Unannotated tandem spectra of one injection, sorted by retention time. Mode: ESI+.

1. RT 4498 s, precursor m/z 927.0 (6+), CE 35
817.9;57
818.9;48
880.4;78
995.8;54
1913.6;93
1944.4;51
1945.6;79
1956.0;84
1960.6;59
1964.2;61
1976.9;84
1980.1;100
1989.1;50
1993.6;59

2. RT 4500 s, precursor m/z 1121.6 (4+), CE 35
1092.1;34
1348.2;33
1610.0;30
1860.7;33
1890.2;35
1899.1;100
1915.3;24
1928.1;20
1933.3;25
1964.6;20
1971.0;25
1971.8;61
1996.3;56
1997.1;64

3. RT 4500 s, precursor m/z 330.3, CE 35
312.3;100

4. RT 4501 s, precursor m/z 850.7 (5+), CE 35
781.4;17
970.0;17
976.6;100
1001.1;32
1001.8;17
1941.3;71
1947.0;24
1951.0;37
1953.8;17
1963.5;25
1981.4;58
1984.7;17
1987.1;53
1989.2;28

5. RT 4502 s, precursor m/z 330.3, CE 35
312.3;100

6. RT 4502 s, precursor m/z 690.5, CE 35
278.2;17
290.2;20
428.4;20
506.6;68
512.7;22
533.4;21
574.9;18
593.2;20
605.1;29
622.6;15
641.4;22
663.4;16
672.4;100
686.7;22

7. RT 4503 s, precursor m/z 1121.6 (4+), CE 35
990.0;24
1196.1;24
1248.0;39
1512.1;25
1813.3;90
1923.1;24
1928.2;94
1936.6;35
1945.6;24
1946.7;22
1950.8;27
1989.4;31
1992.7;93
1993.7;100

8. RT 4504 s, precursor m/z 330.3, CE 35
312.3;100

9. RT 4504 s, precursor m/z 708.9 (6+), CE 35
688.0;30
692.6;53
761.7;34
776.0;44
781.4;74
798.2;27
801.5;49
802.3;28
827.4;27
864.9;43
976.6;100
1957.5;29
1962.8;45
1987.6;33

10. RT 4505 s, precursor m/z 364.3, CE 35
123.0;19
236.3;26
283.3;20
295.3;13
301.5;15
302.3;12
320.0;22
323.2;11
329.1;21
345.6;28
346.5;100
347.3;68
355.8;17
364.1;14

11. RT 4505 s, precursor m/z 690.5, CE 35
401.1;44
531.5;24
576.3;36
611.4;62
618.0;21
618.9;38
621.6;25
637.1;32
649.0;26
654.5;46
669.6;100
672.3;93
673.4;56
675.8;77

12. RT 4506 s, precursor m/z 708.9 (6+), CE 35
761.9;28
781.4;26
801.7;20
952.2;26
976.7;32
1888.7;19
1913.6;16
1932.1;21
1960.4;21
1990.5;76
1991.4;16
1994.4;34
1997.0;100
1999.9;23

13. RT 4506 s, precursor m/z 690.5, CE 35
415.4;22
446.8;19
474.1;15
477.4;15
528.6;17
556.7;17
593.5;40
646.7;22
654.1;25
668.8;100
673.5;54
674.2;17
679.2;38
680.2;27

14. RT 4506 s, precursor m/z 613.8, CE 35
199.2;100
411.3;42
439.3;34
442.2;38
443.3;73
508.4;46
520.3;56
538.8;37
540.3;41
555.4;39
566.9;44
580.5;34
595.8;74
603.9;65

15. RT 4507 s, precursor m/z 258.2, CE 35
85.9;5
132.0;62
212.0;24
240.1;100
241.2;3

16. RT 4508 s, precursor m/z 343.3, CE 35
307.3;3
325.3;100

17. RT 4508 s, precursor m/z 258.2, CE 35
85.9;4
132.1;68
212.0;25
240.1;100
241.2;5

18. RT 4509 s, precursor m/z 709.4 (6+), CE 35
691.6;48
692.5;62
761.3;41
781.3;60
784.8;41
801.7;84
865.5;41
952.0;90
976.6;100
1001.5;69
1888.2;45
1953.1;64
1962.7;50
1968.1;44

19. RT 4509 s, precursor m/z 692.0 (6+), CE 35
673.4;17
755.8;26
756.5;31
778.1;29
781.5;61
782.1;78
808.1;40
1854.9;24
1867.1;16
1909.8;26
1930.5;17
1936.5;85
1955.3;19
1998.1;100

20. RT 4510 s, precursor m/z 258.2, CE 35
86.0;6
132.1;81
212.0;30
240.1;100
241.2;2

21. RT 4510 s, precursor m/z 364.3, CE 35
139.0;14
165.1;7
171.2;15
203.3;10
209.2;9
240.9;10
260.2;12
277.2;8
295.1;11
319.0;10
328.4;22
329.1;17
346.2;100
347.0;13

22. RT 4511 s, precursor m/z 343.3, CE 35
307.3;2
325.3;100

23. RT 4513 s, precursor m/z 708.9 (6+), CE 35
668.5;10
688.9;11
747.7;13
762.0;21
781.4;16
784.9;17
795.1;21
830.8;10
977.1;12
1932.4;100
1953.2;12
1954.1;16
1981.8;38
1986.9;14

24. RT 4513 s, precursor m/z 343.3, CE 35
307.3;3
325.3;100

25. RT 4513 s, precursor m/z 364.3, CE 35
133.1;18
151.3;20
225.3;29
241.1;20
277.1;16
286.2;19
302.1;21
314.9;18
320.1;18
328.3;20
336.1;16
337.0;18
346.2;100
347.1;65

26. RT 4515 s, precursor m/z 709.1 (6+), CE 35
692.0;12
756.3;14
781.5;18
795.3;26
798.3;28
801.4;33
976.6;35
1913.1;30
1921.9;100
1946.8;18
1954.8;17
1967.9;33
1981.2;17
1989.0;37

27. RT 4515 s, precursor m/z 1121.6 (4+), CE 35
1008.3;26
1073.9;30
1195.9;30
1248.1;45
1348.5;65
1512.1;26
1916.8;51
1919.4;100
1938.0;29
1967.3;38
1985.1;23
1991.2;24
1992.7;35
1998.3;28

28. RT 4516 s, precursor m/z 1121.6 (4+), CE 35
1903.6;13
1906.4;35
1929.9;20
1938.0;13
1941.9;58
1957.4;21
1968.1;17
1971.2;17
1972.1;22
1973.2;53
1975.0;21
1980.6;26
1997.4;100
1999.8;88

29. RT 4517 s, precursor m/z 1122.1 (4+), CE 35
1196.0;78
1248.2;91
1773.3;34
1893.0;38
1899.4;100
1914.6;52
1918.2;45
1919.8;57
1976.6;36
1985.7;59
1986.4;55
1990.0;89
1992.3;47
1993.4;61

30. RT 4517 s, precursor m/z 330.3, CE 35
177.1;8
228.0;13
229.0;10
270.2;6
272.2;7
282.7;15
286.3;5
297.0;10
300.4;7
301.5;13
311.4;6
313.3;15
314.4;100
315.1;34

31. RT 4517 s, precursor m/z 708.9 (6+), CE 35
699.2;6
761.5;8
781.4;11
795.5;6
797.8;6
798.5;8
801.0;6
801.8;11
821.3;6
976.9;17
1966.9;11
1973.7;12
1983.7;100
1988.9;23

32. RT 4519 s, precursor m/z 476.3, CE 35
249.4;2
304.2;2
335.4;76
341.4;7
415.4;11
458.3;100
459.3;5

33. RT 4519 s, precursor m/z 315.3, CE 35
106.1;5
179.1;4
227.9;3
239.1;2
271.3;4
274.3;5
281.3;4
299.2;100
300.1;3
308.0;7

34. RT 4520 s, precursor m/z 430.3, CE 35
175.1;33
279.4;25
297.1;58
311.4;41
315.1;51
359.9;74
384.2;64
394.3;65
399.1;53
407.7;43
411.5;67
412.3;100
413.0;32
430.3;32

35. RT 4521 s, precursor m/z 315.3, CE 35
106.0;4
203.1;3
271.1;2
274.1;3
283.6;2
289.2;3
299.3;100
300.3;2

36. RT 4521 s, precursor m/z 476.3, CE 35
261.3;3
335.4;74
341.4;4
415.4;8
458.2;100
459.2;3

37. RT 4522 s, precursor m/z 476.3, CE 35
335.3;68
341.4;2
415.2;7
458.2;100

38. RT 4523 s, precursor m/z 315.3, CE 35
271.1;6
281.1;4
287.1;2
299.2;100
300.1;3
308.5;2

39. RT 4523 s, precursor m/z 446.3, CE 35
131.9;2
279.2;22
297.1;100
315.0;96
418.3;3
428.2;4
429.5;2

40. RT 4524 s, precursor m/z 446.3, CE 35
131.9;6
279.3;17
297.2;100
315.1;77
336.0;2
357.3;2
375.4;3
427.5;2
428.2;3

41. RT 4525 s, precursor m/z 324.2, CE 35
212.1;3
268.2;100

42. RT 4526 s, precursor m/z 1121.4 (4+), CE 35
990.0;12
1008.4;9
1064.0;9
1092.3;9
1094.7;10
1196.0;13
1248.2;11
1348.2;23
1956.9;14
1978.4;30
1989.2;19
1990.8;100
1993.1;17
1994.2;12

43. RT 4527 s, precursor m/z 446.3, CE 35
279.2;22
297.1;90
315.1;100
328.9;3
383.6;4

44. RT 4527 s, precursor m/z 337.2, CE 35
179.0;5
195.1;12
227.0;4
241.4;8
243.0;7
249.2;5
276.7;4
277.4;8
281.0;4
301.3;4
318.1;6
319.2;100
322.5;5
328.1;4

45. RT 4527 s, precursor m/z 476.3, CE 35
244.8;3
335.3;9
336.3;43
352.3;2
395.0;3
407.0;3
416.3;7
417.3;2
446.4;3
458.5;11
459.3;100

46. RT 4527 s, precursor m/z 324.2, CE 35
212.1;3
268.2;100

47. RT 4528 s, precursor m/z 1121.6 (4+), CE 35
990.0;14
1073.8;15
1195.6;18
1247.9;16
1348.3;16
1914.3;20
1929.3;45
1962.2;99
1963.1;27
1966.7;20
1981.9;37
1983.5;30
1989.7;100
1994.9;23

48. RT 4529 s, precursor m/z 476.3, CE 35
335.3;14
336.4;50
415.3;3
416.3;10
458.3;16
459.3;100
460.6;3

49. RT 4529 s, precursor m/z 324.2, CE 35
212.1;4
268.2;100

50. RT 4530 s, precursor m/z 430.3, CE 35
239.3;5
248.0;7
279.1;5
283.1;3
296.5;16
297.2;56
311.3;3
315.0;100
317.1;9
347.5;3
358.0;3
369.2;3
397.0;7
414.5;9

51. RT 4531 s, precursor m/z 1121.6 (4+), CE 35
1196.0;14
1248.0;15
1919.2;36
1943.4;100
1953.0;25
1962.5;36
1965.8;17
1973.9;27
1976.4;32
1979.4;43
1988.4;26
1995.8;28
1997.3;23
1998.2;27

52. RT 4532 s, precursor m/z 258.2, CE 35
86.0;6
132.1;67
212.0;31
240.1;100
241.2;3

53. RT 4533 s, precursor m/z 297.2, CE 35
239.2;2
243.1;3
261.3;4
279.2;100

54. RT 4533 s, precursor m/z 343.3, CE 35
307.4;4
325.3;100

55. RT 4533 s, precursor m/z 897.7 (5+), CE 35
841.2;12
868.5;21
874.1;69
1008.7;20
1064.0;20
1130.4;17
1886.5;34
1931.0;19
1948.3;58
1967.3;23
1982.2;35
1986.7;85
1992.2;100
1999.7;39

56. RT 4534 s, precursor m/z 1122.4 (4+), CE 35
1008.7;49
1064.0;74
1092.6;61
1195.9;47
1248.2;100
1348.6;98
1897.7;34
1951.4;52
1961.2;33
1964.0;87
1970.8;38
1987.2;37
1991.1;56
1991.8;34

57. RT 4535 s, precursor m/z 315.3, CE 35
279.1;4
297.1;100

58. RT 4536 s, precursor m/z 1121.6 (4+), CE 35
1008.5;15
1064.1;30
1248.0;16
1348.3;37
1867.8;15
1873.9;21
1909.6;100
1914.0;59
1944.9;28
1949.3;16
1955.2;27
1965.5;27
1973.5;21
1999.0;14

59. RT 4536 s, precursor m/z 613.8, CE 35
349.5;32
355.3;38
377.2;35
404.3;48
441.2;37
481.3;45
484.1;47
498.8;52
509.7;53
552.4;42
573.3;31
588.6;39
595.6;100
599.7;66

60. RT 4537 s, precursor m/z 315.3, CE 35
279.2;7
297.1;100

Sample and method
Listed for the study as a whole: food metagenome, blank sample
Instrument: LTQ-FT (Thermo Fisher Scientific)
This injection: organism: food metagenome; food: Cheese (Parmesan)
Project: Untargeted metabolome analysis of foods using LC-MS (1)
